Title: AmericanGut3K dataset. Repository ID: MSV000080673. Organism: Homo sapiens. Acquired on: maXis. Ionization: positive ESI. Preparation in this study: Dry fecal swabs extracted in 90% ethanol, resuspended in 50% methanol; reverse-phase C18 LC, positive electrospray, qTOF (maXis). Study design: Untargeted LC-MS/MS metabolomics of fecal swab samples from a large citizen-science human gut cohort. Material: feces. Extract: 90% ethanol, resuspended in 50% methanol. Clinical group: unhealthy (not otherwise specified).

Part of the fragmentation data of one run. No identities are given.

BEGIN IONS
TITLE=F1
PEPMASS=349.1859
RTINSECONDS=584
91.980 8
151.101 9
181.941 6
227.200 6
239.128 8
252.869 5
293.121 4
333.292 4
347.129 7
347.183 13
347.334 11
349.184 100
END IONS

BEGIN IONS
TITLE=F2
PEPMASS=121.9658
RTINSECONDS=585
91.936 5
121.965 100
END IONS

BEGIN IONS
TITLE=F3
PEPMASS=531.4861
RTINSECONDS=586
87.041 2
158.972 4
208.919 4
213.930 1
217.030 3
228.955 1
230.016 1
235.200 2
315.968 2
316.107 2
365.009 1
492.973 2
493.005 1
520.334 4
528.372 2
529.343 2
529.398 4
531.487 100
END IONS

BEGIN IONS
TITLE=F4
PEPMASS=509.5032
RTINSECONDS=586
226.214 9
228.222 9
231.024 11
253.264 11
254.216 11
254.249 100
255.247 10
271.270 11
281.296 16
282.278 100
283.283 34
299.312 9
310.314 14
465.388 12
507.288 18
507.332 17
507.366 16
509.506 94
END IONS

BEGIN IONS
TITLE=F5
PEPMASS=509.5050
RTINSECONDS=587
225.236 7
226.215 17
253.263 26
254.197 9
254.249 49
255.252 15
271.282 17
272.278 10
281.295 30
282.281 33
283.281 13
300.314 10
310.338 7
391.179 7
433.378 8
506.485 9
507.342 16
509.504 100
END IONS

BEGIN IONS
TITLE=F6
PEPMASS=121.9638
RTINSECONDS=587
82.065 9
121.965 100
END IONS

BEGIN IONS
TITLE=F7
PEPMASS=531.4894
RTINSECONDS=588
83.083 12
101.075 8
158.967 7
200.901 8
282.315 10
297.282 8
303.304 8
315.900 6
341.355 7
457.441 9
487.264 9
489.304 7
511.035 8
528.510 7
529.350 15
529.390 17
529.554 18
531.486 100
END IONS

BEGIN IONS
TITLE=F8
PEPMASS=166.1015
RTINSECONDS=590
84.047 4
124.086 100
125.086 11
149.087 9
END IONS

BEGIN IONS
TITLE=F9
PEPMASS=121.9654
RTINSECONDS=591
121.965 100
122.060 3
122.077 8
122.096 19
END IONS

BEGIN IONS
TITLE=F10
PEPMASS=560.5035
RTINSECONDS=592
87.044 12
90.977 17
107.085 16
111.117 16
124.938 12
125.071 15
140.078 19
147.004 13
158.969 16
285.825 22
335.363 12
419.174 17
450.139 14
515.314 12
536.821 13
557.423 15
558.470 12
560.504 100
END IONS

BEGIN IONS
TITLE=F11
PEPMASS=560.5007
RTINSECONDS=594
124.089 9
189.050 9
226.947 8
242.253 8
253.283 8
256.127 11
277.021 9
282.970 18
319.873 10
350.996 8
431.270 15
457.286 10
515.315 10
515.347 10
518.164 9
521.884 10
525.850 11
560.504 100
END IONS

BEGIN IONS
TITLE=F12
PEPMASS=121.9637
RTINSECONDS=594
82.062 6
103.955 14
105.069 5
121.965 100
END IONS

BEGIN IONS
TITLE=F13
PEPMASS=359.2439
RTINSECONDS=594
87.976 3
123.936 3
182.910 3
183.001 2
204.139 3
208.916 4
240.983 2
355.365 2
357.193 5
357.248 2
357.264 2
359.239 100
END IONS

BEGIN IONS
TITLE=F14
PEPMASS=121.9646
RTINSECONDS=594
103.954 3
121.965 100
END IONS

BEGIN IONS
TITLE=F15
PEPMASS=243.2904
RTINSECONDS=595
85.099 100
113.127 29
162.904 17
175.036 21
175.953 26
204.093 17
229.173 18
END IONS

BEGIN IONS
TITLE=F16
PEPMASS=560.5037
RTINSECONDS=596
107.962 84
121.095 58
175.147 100
196.859 55
200.100 55
207.208 71
226.918 68
262.160 55
284.272 66
359.854 58
400.236 61
477.511 63
491.010 63
513.364 79
515.371 76
516.309 84
519.050 58
557.284 63
END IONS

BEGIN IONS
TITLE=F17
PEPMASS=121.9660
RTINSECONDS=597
80.939 4
108.064 6
121.964 100
END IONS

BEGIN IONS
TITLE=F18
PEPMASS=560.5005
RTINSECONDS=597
147.007 5
222.972 5
237.190 9
256.264 7
270.936 5
281.260 5
304.224 6
310.301 4
390.992 8
395.293 5
471.189 5
514.721 7
515.329 17
518.961 5
558.361 10
558.518 6
558.695 6
560.507 100
END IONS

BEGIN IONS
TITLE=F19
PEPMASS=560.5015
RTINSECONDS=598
90.974 4
101.071 6
131.072 4
137.110 8
158.963 4
161.111 6
190.973 5
256.264 4
397.659 4
411.275 4
416.226 4
429.133 4
515.304 4
515.394 7
516.370 4
542.534 7
553.226 5
560.504 100
END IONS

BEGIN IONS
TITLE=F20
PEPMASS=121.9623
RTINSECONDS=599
95.054 4
103.050 4
107.057 4
121.965 100
END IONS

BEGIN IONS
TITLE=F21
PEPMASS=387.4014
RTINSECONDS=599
95.084 18
216.922 15
217.077 13
253.065 15
253.140 16
320.968 12
338.378 15
339.221 15
340.400 17
341.188 22
345.182 17
350.380 10
368.386 100
369.380 28
374.429 24
385.190 14
385.255 49
387.400 84
END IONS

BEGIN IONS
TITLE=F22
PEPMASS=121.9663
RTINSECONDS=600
75.081 5
121.965 100
END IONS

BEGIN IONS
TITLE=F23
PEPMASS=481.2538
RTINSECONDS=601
98.983 7
124.949 7
142.948 6
203.163 6
221.109 6
226.940 10
254.099 8
300.289 6
342.986 6
419.312 6
441.361 8
477.231 12
478.312 9
478.444 45
479.161 9
479.254 17
479.323 100
479.446 19
END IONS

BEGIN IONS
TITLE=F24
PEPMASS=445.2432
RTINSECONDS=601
80.947 6
90.976 6
112.072 9
116.069 13
166.099 7
300.964 6
342.196 4
361.220 7
377.175 5
399.217 4
406.400 8
424.413 22
425.427 5
442.440 4
443.300 37
443.325 36
443.427 5
445.240 100
END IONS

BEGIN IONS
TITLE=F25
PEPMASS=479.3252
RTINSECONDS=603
89.058 6
98.983 6
116.996 7
124.940 8
133.081 13
190.159 5
226.213 5
228.224 8
257.067 6
273.148 5
311.135 5
312.135 6
323.130 6
376.322 6
415.158 4
472.274 5
477.389 5
479.324 100
END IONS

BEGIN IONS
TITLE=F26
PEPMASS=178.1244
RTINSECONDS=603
91.052 9
119.047 16
120.041 6
122.074 6
135.063 6
136.063 8
149.080 5
178.123 100
END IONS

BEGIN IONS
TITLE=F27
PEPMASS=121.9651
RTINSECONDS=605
80.942 6
121.965 100
END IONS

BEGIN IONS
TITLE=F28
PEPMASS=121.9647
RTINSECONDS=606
105.044 2
121.965 100
END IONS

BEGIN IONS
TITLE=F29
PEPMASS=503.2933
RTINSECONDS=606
168.034 34
221.170 38
238.190 49
302.287 55
316.290 46
335.115 31
400.242 31
402.150 34
436.978 40
437.201 45
438.143 29
447.257 31
457.276 68
460.286 38
481.003 37
501.275 29
501.324 29
501.387 100
END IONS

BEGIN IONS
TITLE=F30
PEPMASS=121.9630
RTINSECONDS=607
105.068 7
121.964 100
END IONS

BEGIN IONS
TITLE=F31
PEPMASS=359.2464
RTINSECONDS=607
145.069 22
173.131 14
203.033 18
255.238 16
311.985 23
315.161 14
357.188 100
357.256 12
END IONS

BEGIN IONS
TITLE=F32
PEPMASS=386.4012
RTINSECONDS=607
90.976 4
93.067 4
177.051 4
208.087 6
216.921 4
217.921 4
319.144 5
324.365 7
338.385 12
339.361 4
341.201 4
350.375 5
364.173 5
368.392 44
369.325 5
369.391 11
384.705 4
386.401 100
END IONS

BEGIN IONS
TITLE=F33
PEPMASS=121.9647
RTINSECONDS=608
121.075 2
121.965 100
122.068 7
122.095 5
END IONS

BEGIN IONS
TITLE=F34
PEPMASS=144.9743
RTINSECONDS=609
121.965 100
131.961 14
END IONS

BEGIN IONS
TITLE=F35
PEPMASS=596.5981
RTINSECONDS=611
155.137 5
215.154 7
226.103 11
226.955 5
227.207 5
258.888 7
266.284 10
284.288 10
309.330 9
327.350 6
330.338 8
561.591 5
578.538 9
578.588 34
579.586 20
580.594 10
593.505 6
596.603 100
END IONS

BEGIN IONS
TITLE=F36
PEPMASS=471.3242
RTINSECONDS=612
80.944 8
89.056 9
133.086 11
168.036 8
233.041 7
305.058 6
385.373 5
434.426 13
452.447 17
453.438 5
468.413 14
469.005 9
469.317 11
469.423 8
471.326 100
END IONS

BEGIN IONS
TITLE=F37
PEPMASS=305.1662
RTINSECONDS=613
90.975 25
91.059 32
134.096 25
152.014 24
155.969 21
188.049 17
204.142 19
212.235 80
214.999 38
255.280 23
303.146 100
END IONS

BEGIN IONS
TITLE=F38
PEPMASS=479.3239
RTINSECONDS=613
98.982 12
124.935 15
140.069 6
175.030 6
226.957 5
268.174 6
311.140 10
365.140 7
404.093 6
410.276 7
419.234 7
431.380 5
435.354 6
459.288 5
477.223 6
477.348 6
477.490 6
479.326 100
END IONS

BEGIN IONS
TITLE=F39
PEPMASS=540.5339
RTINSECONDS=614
152.010 12
161.022 9
256.259 12
282.280 17
284.293 14
285.295 8
299.304 7
479.314 11
480.330 11
522.528 41
523.536 11
524.542 11
536.984 8
537.519 8
538.415 10
538.799 8
538.844 15
540.539 100
END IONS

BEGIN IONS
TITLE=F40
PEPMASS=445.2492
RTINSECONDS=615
116.066 18
147.015 16
158.966 20
172.978 21
175.959 17
176.079 18
207.021 34
345.301 22
365.993 17
375.108 27
399.238 37
400.238 23
424.734 18
425.422 47
427.124 17
428.379 18
443.292 100
443.334 73
END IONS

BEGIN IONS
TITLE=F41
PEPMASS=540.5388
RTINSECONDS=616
155.069 7
256.267 8
266.286 16
282.276 14
284.293 30
304.974 6
372.967 14
417.283 6
446.905 6
480.317 11
522.531 60
524.533 8
537.232 7
537.262 9
537.329 7
537.544 16
538.309 11
540.536 100
END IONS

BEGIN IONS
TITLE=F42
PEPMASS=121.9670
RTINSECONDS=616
100.945 4
121.966 100
END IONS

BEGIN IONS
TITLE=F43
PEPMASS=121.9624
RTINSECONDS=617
100.947 2
121.965 100
END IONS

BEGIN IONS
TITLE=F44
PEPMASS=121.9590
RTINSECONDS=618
121.065 5
121.965 100
122.071 6
122.099 4
END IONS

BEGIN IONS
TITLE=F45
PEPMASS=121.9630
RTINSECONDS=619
121.965 100
122.074 8
122.095 8
END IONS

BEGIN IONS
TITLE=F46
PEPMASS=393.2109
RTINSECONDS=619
111.068 5
158.962 13
168.040 3
226.941 5
256.148 4
257.067 3
263.128 4
335.189 4
336.983 5
351.190 4
351.262 3
393.208 100
END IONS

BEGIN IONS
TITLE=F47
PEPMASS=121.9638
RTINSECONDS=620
105.069 7
121.965 100
END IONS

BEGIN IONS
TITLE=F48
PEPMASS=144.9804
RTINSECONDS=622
121.965 100
131.961 12
144.981 24
END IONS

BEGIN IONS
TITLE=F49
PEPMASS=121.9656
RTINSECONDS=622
103.053 5
121.965 100
END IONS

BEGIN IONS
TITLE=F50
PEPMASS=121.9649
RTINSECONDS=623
80.050 3
98.945 3
121.965 100
END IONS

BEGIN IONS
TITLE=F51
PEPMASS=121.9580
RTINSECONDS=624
103.953 100
106.070 81
END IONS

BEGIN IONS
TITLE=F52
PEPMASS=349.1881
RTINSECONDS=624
90.980 6
202.067 6
222.977 8
269.079 7
280.889 7
283.016 5
287.125 7
319.139 6
329.923 6
347.016 8
349.185 100
END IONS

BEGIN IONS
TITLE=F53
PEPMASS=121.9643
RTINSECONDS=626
121.965 100
122.062 3
122.077 6
122.097 11
END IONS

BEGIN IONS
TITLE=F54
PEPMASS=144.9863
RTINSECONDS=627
121.965 100
131.961 18
END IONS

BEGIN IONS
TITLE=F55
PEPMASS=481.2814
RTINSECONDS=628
111.041 7
213.221 6
228.002 6
283.171 7
313.177 5
347.000 7
404.331 6
412.371 8
432.357 5
434.969 6
443.009 5
465.367 6
478.464 8
479.322 100
479.444 9
END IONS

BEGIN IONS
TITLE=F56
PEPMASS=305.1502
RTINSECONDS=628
90.978 4
104.006 3
155.967 4
159.113 5
168.033 4
170.028 6
172.995 4
190.019 11
212.237 12
258.004 3
260.168 3
287.139 3
303.148 6
305.154 100
END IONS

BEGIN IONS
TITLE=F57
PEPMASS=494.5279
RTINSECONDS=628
87.041 8
145.099 11
196.015 8
203.125 11
212.239 7
218.868 7
219.157 10
222.986 16
233.026 7
257.268 9
269.297 7
359.260 7
424.261 8
438.181 10
477.829 9
490.956 9
491.333 17
494.531 100
END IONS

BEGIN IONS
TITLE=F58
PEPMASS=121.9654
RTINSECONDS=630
120.983 2
121.903 3
121.965 100
122.072 2
122.095 5
END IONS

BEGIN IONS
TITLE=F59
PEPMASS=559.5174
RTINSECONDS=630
125.077 8
133.088 6
158.960 5
177.166 6
261.173 9
311.137 7
321.144 7
374.988 8
445.041 8
483.283 6
490.007 6
495.039 6
515.359 7
521.056 7
557.345 5
557.386 8
557.536 6
559.519 100
END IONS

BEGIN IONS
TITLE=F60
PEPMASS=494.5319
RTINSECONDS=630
133.087 6
187.043 7
208.881 7
242.252 9
243.246 5
258.013 6
283.258 6
318.788 9
375.186 5
398.993 9
401.219 8
429.971 5
454.328 6
488.536 5
491.302 4
492.498 7
492.541 9
494.536 100
END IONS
